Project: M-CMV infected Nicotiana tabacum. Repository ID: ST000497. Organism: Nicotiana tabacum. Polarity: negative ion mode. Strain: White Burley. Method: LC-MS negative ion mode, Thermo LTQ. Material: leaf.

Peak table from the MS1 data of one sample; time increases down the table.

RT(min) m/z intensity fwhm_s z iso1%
0.82 113.1 3.7e3 4 - -
0.82 422.9 3.7e3 2 - -
0.82 422.2 2.1e3 2 - -
0.82 525.1 1.7e3 2 - -
0.82 683.0 1.4e3 2 - -
0.82 496.8 8.8e2 3 - -
0.82 721.3 7.9e2 3 - -
0.82 743.4 7.8e2 1 - -
0.82 539.4 6.9e2 1 - -
0.83 440.8 3.6e3 1 - -
0.83 379.2 3.3e3 2 - -
0.83 478.7 1.3e3 3 - -
0.83 295.5 8.0e2 5 - -
0.83 312.3 7.3e2 11 - -
0.83 482.8 6.9e2 3 - -
0.84 292.0 1.4e3 4 - -
0.84 317.0 1.0e3 3 - -
0.84 390.5 7.1e2 4 - -
0.85 106.1 3.5e3 3 - -
0.85 322.5 1.1e3 6 - -
0.85 276.4 7.5e2 4 - -
0.85 317.6 7.3e2 3 - -
0.86 333.9 6.0e2 7 - -
0.86 370.7 6.0e2 3 - -
0.87 665.1 4.9e3 2 1 25
0.87 516.2 6.1e2 3 - -
0.88 311.0 4.7e3 2 - -
0.89 260.0 5.3e3 2 - -
0.89 388.1 1.2e3 3 - -
0.89 303.0 1.1e3 3 - -
0.89 309.2 9.3e2 3 - -
0.90 303.9 5.1e3 2 1 18
0.90 252.0 1.1e3 3 - -
0.91 264.9 2.4e3 2 - -
0.92 296.4 1.2e3 9 - -
0.92 726.3 6.7e2 3 - -
0.93 665.2 3.5e3 2 1 43
0.93 215.1 2.4e3 2 - -
0.93 297.2 1.4e3 4 - -
0.93 236.1 9.1e2 3 - -
0.93 332.8 6.5e2 4 - -
0.94 351.2 6.2e2 2 - -
0.98 267.4 1.0e3 3 - -
0.98 536.3 8.9e2 3 - -
0.99 253.6 1.2e3 3 - -
0.99 292.1 6.2e2 5 - -
0.99 251.6 7.5e2 5 - -
0.99 310.0 6.4e2 10 - -
1.00 827.1 9.1e2 3 - -
1.01 327.1 2.0e3 2 1 18
1.01 503.2 8.3e2 4 - -
1.02 266.9 1.3e3 7 - -
1.02 244.4 1.2e3 4 - -
1.03 243.1 2.3e3 2 - -
1.04 305.1 1.9e3 2 1 26
1.04 342.2 9.3e2 4 - -
1.04 292.9 6.5e2 3 - -
1.04 370.7 6.3e2 3 - -
1.05 253.0 3.0e3 2 - -
1.05 271.1 1.1e3 4 - -
1.05 319.7 5.9e2 4 - -
1.06 282.5 8.5e2 4 - -
1.06 325.0 7.9e2 6 1 33
1.06 461.1 6.5e2 2 - -
1.07 359.2 3.9e3 2 1 18
1.07 302.9 3.8e3 1 - -
1.07 493.3 2.6e3 2 - -
1.07 477.2 2.2e3 3 1 38
1.07 417.1 2.2e3 2 1 33
1.07 551.1 1.6e3 2 1 35
1.07 249.1 1.3e3 3 - -
1.07 405.2 1.2e3 3 - -
1.07 338.2 1.2e3 2 - -
1.07 401.1 1.1e3 2 - -
1.07 251.1 1.1e3 2 - -
1.07 479.3 9.0e2 1 - -
1.07 567.2 9.0e2 2 - -
1.07 685.3 8.5e2 2 - -
1.07 535.3 6.1e2 3 - -
1.08 402.7 3.8e3 2 1 25
1.08 234.9 1.7e3 3 - -
1.08 270.3 1.1e3 4 - -
1.08 459.1 9.3e2 2 - -
1.08 295.0 8.4e2 6 - -
1.08 331.1 8.0e2 2 - -
1.08 368.4 6.2e2 4 - -
1.08 202.1 2.8e3 2 - -
1.08 245.0 2.1e3 2 - -
1.08 268.2 1.6e3 4 - -
1.08 212.1 1.4e3 4 - -
1.08 206.0 1.2e3 2 - -
1.08 308.1 1.1e3 3 - -
1.08 311.9 7.3e2 6 - -
1.08 285.0 7.2e2 2 - -
1.08 756.0 6.5e2 3 - -
1.11 373.1 4.0e3 2 1 12
1.12 296.8 1.1e3 5 - -
1.13 989.2 9.9e2 4 1 30
1.13 503.3 2.1e3 3 1 24
1.14 217.0 2.1e3 2 - -
1.14 216.2 6.3e2 4 - -
1.15 259.1 1.1e3 5 - -
1.15 257.1 7.9e2 4 - -
1.17 144.1 3.3e3 9 - -
1.17 267.1 2.3e3 3 - -
1.17 330.1 1.6e3 3 - -
1.17 405.1 1.4e3 2 - -
1.17 156.2 7.9e2 13 - -
1.18 203.1 3.8e3 2 - -
1.18 278.7 3.0e3 2 - -
1.18 317.3 2.1e3 2 - -
1.18 188.1 2.0e3 2 - -
1.18 365.2 1.6e3 2 - -
1.18 216.0 1.5e3 1 - -
1.18 260.9 1.3e3 2 - -
1.18 437.0 1.2e3 2 - -
1.18 294.9 1.1e3 2 - -
1.18 303.0 1.1e3 4 - -
1.18 331.1 8.3e2 3 - -
1.18 309.2 4.5e3 2 1 32
1.18 279.7 3.6e3 2 - -
1.18 281.1 2.4e3 3 - -
1.18 302.0 2.0e3 2 - -
1.18 317.8 1.5e3 3 - -
1.18 258.0 7.7e2 2 - -
1.19 226.0 3.1e3 2 - -
1.19 230.0 2.3e3 2 - -
1.19 329.2 2.0e3 6 - -
1.19 285.9 1.6e3 1 - -
1.19 252.1 7.0e2 3 - -
1.19 371.2 6.4e2 3 - -
1.19 387.2 6.4e2 3 - -
1.20 240.0 6.9e2 5 - -
1.21 196.1 7.2e2 9 - -
1.22 236.1 1.1e3 9 - -
1.22 470.3 8.6e2 3 - -
1.22 326.8 6.9e2 2 - -
1.22 160.1 6.9e2 2 - -
1.22 295.2 5.8e2 4 - -
1.23 320.1 9.2e2 4 - -
1.24 187.1 4.3e3 3 - -
1.24 237.8 1.1e3 5 - -
1.24 467.3 6.0e2 3 - -
1.25 285.6 8.6e2 7 - -
1.25 342.0 6.7e2 5 - -
1.26 396.3 7.0e2 8 - -
1.26 503.0 1.9e3 3 - -
1.26 396.7 1.4e3 4 - -
1.26 282.2 1.0e3 7 - -
1.26 380.2 9.5e2 2 - -
1.26 296.0 5.8e2 4 - -
1.26 437.1 5.8e2 3 - -
1.27 259.1 7.8e2 8 - -
1.27 433.2 6.2e2 4 1 39
1.28 460.1 8.2e2 4 - -
1.29 297.1 2.8e3 2 1 20
1.29 173.1 2.8e3 3 - -
1.29 216.9 2.3e3 2 - -
1.29 216.2 6.5e2 4 - -
1.30 208.0 5.0e3 2 - -
1.30 253.2 1.1e3 18 - -
1.30 300.2 7.1e2 3 - -
1.31 170.0 2.7e3 3 - -
1.31 462.2 6.4e2 3 1 44
1.32 188.0 1.9e3 3 - -
1.32 352.7 5.9e2 5 - -
1.33 361.1 3.7e3 1 - -
1.33 500.2 3.2e3 1 - -
1.35 311.0 2.1e3 2 - -
1.35 322.3 7.0e2 2 - -
1.35 373.1 6.5e2 6 - -
1.35 421.2 5.9e2 3 - -
1.36 438.9 7.7e2 1 - -
1.36 410.9 6.4e2 3 - -
1.36 286.1 1.1e3 3 - -
1.36 234.3 7.1e2 2 - -
1.37 327.1 2.9e3 2 - -
1.37 285.2 2.5e3 3 - -
1.37 525.2 2.4e3 2 1 22
1.37 284.2 2.3e3 2 - -
1.37 304.1 2.1e3 4 - -
1.37 261.0 1.8e3 2 - -
1.37 299.0 1.7e3 3 - -
1.37 769.3 1.1e3 2 - -
1.37 276.1 1.0e3 3 - -
1.37 341.1 8.8e2 2 - -
1.37 404.6 8.6e2 2 - -
1.37 548.1 7.1e2 2 - -
1.37 533.2 6.1e2 4 - -
1.38 399.3 5.1e3 3 1 21
1.38 522.6 2.0e3 2 - -
1.38 415.3 1.6e3 1 - -
1.38 251.1 1.5e3 4 - -
1.38 294.1 1.2e3 2 - -
1.38 659.3 1.2e3 2 - -
1.38 550.3 8.6e2 4 - -
1.38 524.2 7.0e2 3 - -
1.38 194.9 5.0e3 2 - -
1.38 267.0 3.2e3 2 - -
1.38 205.0 2.8e3 2 - -
1.38 192.0 2.7e3 4 - -
1.38 250.9 2.6e3 5 - -
1.38 374.1 1.8e3 2 - -
1.38 106.2 1.7e3 25 - -
1.38 309.0 1.2e3 4 - -
1.39 188.0 1.8e3 2 - -
1.39 176.0 1.7e3 5 - -
1.39 217.1 1.3e3 4 - -
1.39 265.0 1.2e3 2 - -
1.39 266.2 1.1e3 3 - -
1.39 423.3 9.1e2 4 - -
1.39 320.4 8.9e2 2 - -
1.39 247.9 7.5e2 2 - -
1.39 419.2 7.5e2 6 - -
1.39 204.1 7.1e2 9 - -
1.39 273.1 6.6e2 6 - -
1.39 370.2 6.2e2 3 - -
1.40 194.1 1.5e3 5 - -
1.40 249.1 1.4e3 2 - -
1.40 215.1 1.2e3 2 - -
1.40 345.2 1.1e3 2 - -
1.40 247.0 7.6e2 2 - -
1.41 226.1 5.9e2 4 - -
1.42 323.2 1.6e3 4 - -
1.42 294.2 7.3e2 3 - -
1.42 325.1 1.2e3 2 1 29
1.42 439.0 6.6e2 3 - -
1.42 357.2 6.4e2 3 - -
1.43 281.1 4.0e3 2 - -
1.43 315.2 2.3e3 2 - -
1.43 302.0 1.0e3 2 - -
1.43 317.7 9.0e2 6 - -
1.43 259.1 8.3e2 2 - -
1.43 336.5 7.5e2 3 - -
1.43 388.2 7.4e2 3 - -
1.43 314.5 7.0e2 3 - -
1.43 156.0 5.9e2 10 - -
1.44 210.1 1.5e3 2 - -
1.45 421.3 3.2e3 2 1 17
1.45 293.2 2.3e3 4 - -
1.45 140.0 1.6e3 3 - -
1.45 382.2 1.0e3 3 - -
1.46 297.2 1.4e3 4 - -
1.46 459.9 1.0e3 3 - -
1.46 687.1 7.0e2 1 1 45
1.46 665.3 1.3e3 5 1 35
1.46 238.8 6.9e2 8 - -
1.46 327.0 6.2e2 3 - -
1.47 223.8 1.2e3 7 - -
1.48 250.1 2.5e3 2 - -
1.48 305.1 1.5e3 3 - -
1.48 301.2 1.5e3 2 - -
1.48 206.1 1.1e3 3 - -
1.49 353.0 4.1e3 2 1 30
1.49 515.2 4.0e3 2 1 37
1.49 257.1 1.9e3 2 - -
1.49 576.9 8.0e2 4 - -
1.50 500.3 1.0e3 2 - -
1.51 142.1 4.2e3 2 - -
1.51 293.1 2.3e3 2 - -
1.51 307.1 6.3e2 4 - -
1.51 270.2 6.1e2 12 - -
1.51 335.2 1.2e3 2 - -
1.52 236.6 3.6e3 10 1 13
1.53 236.1 1.3e3 6 - -
1.53 367.2 9.1e2 3 - -
1.53 890.5 9.0e2 1 - -
1.53 444.3 6.9e2 3 - -
1.54 267.0 2.7e3 2 1 19
1.54 724.2 9.6e2 2 - -
1.55 254.5 2.8e3 64 - -
1.55 250.1 2.6e3 2 - -
1.55 343.1 1.7e3 2 1 33
1.55 357.1 1.0e3 2 - -
1.55 278.4 9.4e2 15 - -
1.55 349.0 6.7e2 3 - -
1.55 461.3 6.7e2 6 - -
1.55 399.2 6.1e2 4 - -
1.55 433.2 6.0e2 6 - -
1.55 508.2 9.7e2 2 1 38
1.56 727.2 1.9e3 3 1 35
1.56 382.2 1.4e3 2 - -
1.56 359.3 9.2e2 2 - -
1.57 431.0 1.1e3 1 - -
1.57 419.3 8.4e2 2 - -
1.57 302.2 7.8e2 1 - -
1.57 470.0 6.6e2 9 - -
1.57 424.2 5.8e2 5 - -
1.59 295.1 8.4e2 4 - -
1.59 317.3 6.1e2 4 - -
1.60 250.7 5.0e3 2 1 18
1.60 207.0 3.6e3 2 - -
1.60 339.0 7.7e2 4 - -
1.60 416.8 6.9e2 4 - -
1.60 383.1 6.2e2 1 - -
1.60 179.9 4.9e3 2 - -
1.60 170.0 3.5e3 2 - -
1.60 269.0 3.3e3 1 - -
1.60 206.4 1.5e3 3 - -
1.60 259.0 1.1e3 6 - -
1.60 195.9 9.0e2 5 - -
1.60 332.1 6.9e2 5 - -
1.60 312.3 6.2e2 3 - -
1.61 167.0 4.9e3 2 - -
1.61 192.6 4.6e3 4 - -
1.61 222.1 2.6e3 5 - -
1.61 363.0 6.9e2 6 - -
1.62 160.3 1.8e3 8 - -
1.62 392.1 5.9e2 2 - -
1.63 373.2 2.1e3 2 - -
1.63 380.2 1.2e3 3 - -
1.63 264.2 8.9e2 11 - -
1.64 666.3 1.9e3 3 1 36
1.64 257.2 1.3e3 2 - -
1.64 325.2 9.1e2 4 1 28
1.64 449.2 6.0e2 5 - -
1.64 331.1 1.2e3 2 - -
1.64 479.3 6.2e2 8 - -
1.65 110.1 1.5e3 3 - -
1.65 252.6 7.0e2 4 - -
1.66 446.2 5.4e3 1 1 22
1.66 353.1 1.2e3 8 - -
1.66 260.2 6.9e2 5 - -
1.66 291.2 6.2e2 4 - -
1.67 424.2 9.2e2 3 - -
1.67 416.2 8.1e2 6 - -
1.68 473.3 5.5e3 2 1 24
1.68 266.1 2.2e3 2 - -
1.68 317.3 1.1e3 2 - -
1.68 420.3 7.8e2 6 - -
1.68 417.2 7.1e2 2 - -
1.68 534.5 5.9e2 3 - -
1.69 309.0 3.6e3 2 1 21
1.69 154.1 1.7e3 3 - -
1.69 354.0 9.1e2 2 - -
1.69 301.1 3.8e3 2 - -
1.69 300.5 1.2e3 2 - -
1.69 344.0 7.9e2 3 - -
1.69 252.1 6.6e2 5 - -
1.69 347.2 6.3e2 6 - -
1.70 384.3 2.5e3 2 - -
1.70 571.5 9.3e2 3 1 30
1.70 304.2 7.8e2 4 - -
1.70 423.1 7.8e2 8 - -
1.71 529.2 3.3e3 1 1 16
1.71 373.1 1.7e3 2 1 26
1.71 361.3 1.0e3 2 - -
1.71 433.2 7.7e2 2 - -
1.71 376.8 7.1e2 2 - -
1.72 367.3 1.0e3 3 - -
1.72 352.2 8.8e2 4 - -
1.72 504.2 5.9e2 4 - -
1.73 328.1 2.5e3 2 - -
1.73 192.2 2.1e3 7 - -
1.73 190.2 1.6e3 7 - -
1.73 351.2 7.2e2 4 - -
1.74 354.9 4.7e3 2 1 19
1.74 666.3 1.8e3 4 1 47
1.74 250.3 1.6e3 10 - -
1.74 464.2 2.1e3 2 1 39
1.74 217.0 1.9e3 2 - -
1.74 430.4 9.4e2 3 - -
1.74 673.4 6.4e2 3 1 38
1.75 187.1 3.5e3 2 - -
1.75 230.9 3.4e3 2 - -
1.75 314.7 8.0e2 6 - -
1.75 560.6 7.6e2 2 - -
1.75 418.8 7.4e2 3 - -
1.75 577.5 7.2e2 3 - -
1.75 434.2 7.1e2 9 - -
1.75 288.2 6.7e2 4 - -
1.75 435.1 6.5e2 7 - -
1.75 371.3 6.5e2 7 - -
1.76 372.2 3.8e3 2 1 27
1.76 403.3 1.3e3 2 - -
1.76 396.1 1.1e3 2 - -
1.76 82.3 8.1e2 9 - -
1.76 281.0 7.9e2 7 - -
1.76 377.4 7.3e2 4 - -
1.76 328.8 6.5e2 4 - -
1.76 291.0 6.0e2 3 - -
1.77 178.2 2.9e3 3 - -
1.77 339.1 2.6e3 2 1 17
1.77 386.3 2.1e3 2 - -
1.77 206.3 1.7e3 5 - -
1.77 279.6 5.8e2 11 - -
1.78 447.2 2.1e3 2 1 23
1.78 425.3 7.7e2 5 - -
1.78 318.0 6.5e2 9 - -
1.78 379.2 6.2e2 3 - -
1.78 293.1 1.5e3 2 1 30
1.78 431.2 7.5e2 6 - -
1.78 442.9 6.0e2 6 - -
1.79 263.2 1.6e3 4 - -
1.79 335.0 1.0e3 4 - -
1.79 372.6 7.2e2 5 - -
1.79 398.4 7.1e2 5 - -
1.80 222.1 1.7e3 5 - -
1.80 262.1 1.0e3 3 - -
1.80 247.1 6.7e2 3 - -
